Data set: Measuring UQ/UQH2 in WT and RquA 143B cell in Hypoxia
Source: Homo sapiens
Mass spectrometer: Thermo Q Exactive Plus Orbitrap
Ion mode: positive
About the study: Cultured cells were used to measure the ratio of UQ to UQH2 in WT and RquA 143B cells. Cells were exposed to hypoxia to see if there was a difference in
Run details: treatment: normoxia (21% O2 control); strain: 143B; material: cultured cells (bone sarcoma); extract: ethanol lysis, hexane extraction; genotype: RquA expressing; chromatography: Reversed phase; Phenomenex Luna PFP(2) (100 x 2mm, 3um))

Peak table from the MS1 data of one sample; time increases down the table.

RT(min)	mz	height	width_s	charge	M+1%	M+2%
3.51	829.693	3.5e4	1	-	-	-
3.51	604.536	4.7e4	15	-	-	-
3.52	760.470	1.2e5	5	-	-	-
3.52	737.591	7.4e4	9	-	-	-
3.52	613.616	4.0e4	4	-	-	-
3.52	761.302	3.6e4	6	-	-	-
3.52	731.564	6.2e4	2	-	-	-
3.52	734.456	3.2e4	1	-	-	-
3.52	844.646	4.3e4	2	-	-	-
3.53	631.633	4.2e4	3	-	-	-
3.53	781.584	9.5e4	5	-	-	-
3.53	803.501	4.2e4	3	-	-	-
3.54	613.624	6.1e4	1	-	-	-
3.54	616.637	4.4e4	1	-	-	-
3.54	830.567	4.1e4	12	-	-	-
3.54	706.285	3.4e4	1	-	-	-
3.54	738.552	3.4e4	2	-	-	-
3.54	860.641	4.9e4	1	-	-	-
3.54	828.677	4.4e4	7	-	-	-
3.54	694.568	4.0e4	3	-	-	-
3.54	866.656	5.6e4	9	-	-	-
3.54	869.691	3.2e4	3	-	-	-
3.54	678.549	4.1e4	6	-	-	-
3.54	851.666	4.1e4	3	-	-	-
3.55	793.578	8.2e4	6	-	-	-
3.55	804.533	8.9e4	1	-	-	-
3.55	628.538	5.4e4	4	-	-	-
3.55	614.534	3.0e4	4	-	-	-
3.55	825.657	9.9e4	1	-	-	-
3.55	846.633	4.5e4	6	-	-	-
3.55	604.618	3.7e4	4	-	-	-
3.56	799.635	1.5e5	4	-	-	-
3.56	826.653	8.0e4	3	-	-	-
3.56	731.540	6.7e4	1	-	-	-
3.56	703.177	3.5e4	2	-	-	-
3.57	765.569	4.6e4	1	-	-	-
3.57	844.643	4.1e4	3	-	-	-
3.57	731.556	5.8e4	1	-	-	-
3.58	750.565	1.6e5	6	-	-	-
3.58	723.555	5.5e4	1	-	-	-
3.59	791.621	8.3e4	1	-	-	-
3.59	753.058	3.3e4	6	-	-	-
3.59	859.590	3.1e4	1	-	-	-
3.59	604.530	3.0e4	2	-	-	-
3.59	662.474	1.4e5	16	-	-	-
3.59	750.542	1.4e5	2	-	-	-
3.59	664.469	3.7e4	3	-	-	-
3.59	731.539	7.7e4	1	-	-	-
3.59	694.575	3.4e4	2	-	-	-
3.60	802.625	1.3e5	12	-	-	-
3.60	744.061	5.6e4	13	-	-	-
3.60	715.562	9.8e4	29	-	-	-
3.60	803.501	7.8e4	1	-	-	-
3.60	760.219	5.2e4	103	-	-	-
3.60	704.255	3.4e4	3	-	-	-
3.60	703.716	6.0e4	1	-	-	-
3.60	765.593	4.5e4	3	-	-	-
3.60	625.520	3.8e4	31	-	-	-
3.61	760.469	1.1e5	2	-	-	-
3.61	600.603	3.3e4	5	-	-	-
3.61	731.532	7.4e4	2	2	102	-
3.61	738.545	3.6e4	4	-	-	-
3.61	664.460	3.2e4	1	-	-	-
3.61	737.578	6.0e4	2	-	-	-
3.62	803.500	9.7e4	1	-	-	-
3.62	781.590	8.2e4	3	-	-	-
3.62	754.058	3.5e4	1	-	-	-
3.62	906.595	3.0e4	2	-	-	-
3.62	724.047	4.5e4	3	-	-	-
3.62	752.054	4.9e4	5	-	-	-
3.63	773.067	3.2e4	9	-	-	-
3.63	758.066	3.3e4	1	-	-	-
3.63	704.378	1.0e5	3	-	-	-
3.63	791.622	9.1e4	1	-	-	-
3.63	676.550	5.9e4	1	-	-	-
3.63	703.177	4.1e4	2	-	-	-
3.63	765.566	4.0e4	1	-	-	-
3.63	846.629	4.3e4	2	-	-	-
3.63	745.058	3.8e4	15	-	-	-
3.63	614.535	3.0e4	6	-	-	-
3.64	793.580	7.7e4	4	-	-	-
3.64	734.456	3.6e4	4	-	-	-
3.64	758.219	3.5e4	32	-	-	-
3.64	631.632	3.2e4	3	-	-	-
3.64	750.624	1.3e5	10	-	-	-
3.64	613.523	8.2e4	9	-	-	-
3.64	804.522	8.0e4	4	-	-	-
3.64	737.596	6.7e4	2	-	-	-
3.64	678.548	4.0e4	8	-	-	-
3.64	761.044	4.4e4	16	-	-	-
3.64	726.057	3.7e4	1	-	-	-
3.65	724.535	5.4e4	18	-	-	-
3.65	676.543	4.7e4	3	-	-	-
3.65	765.595	3.7e4	1	-	-	-
3.65	844.645	4.4e4	3	-	-	-
3.65	830.569	3.6e4	3	-	-	-
3.65	737.581	7.5e4	2	-	-	-
3.65	904.593	5.2e4	17	-	-	-
3.65	892.672	3.0e4	3	-	-	-
3.66	628.538	5.7e4	3	-	-	-
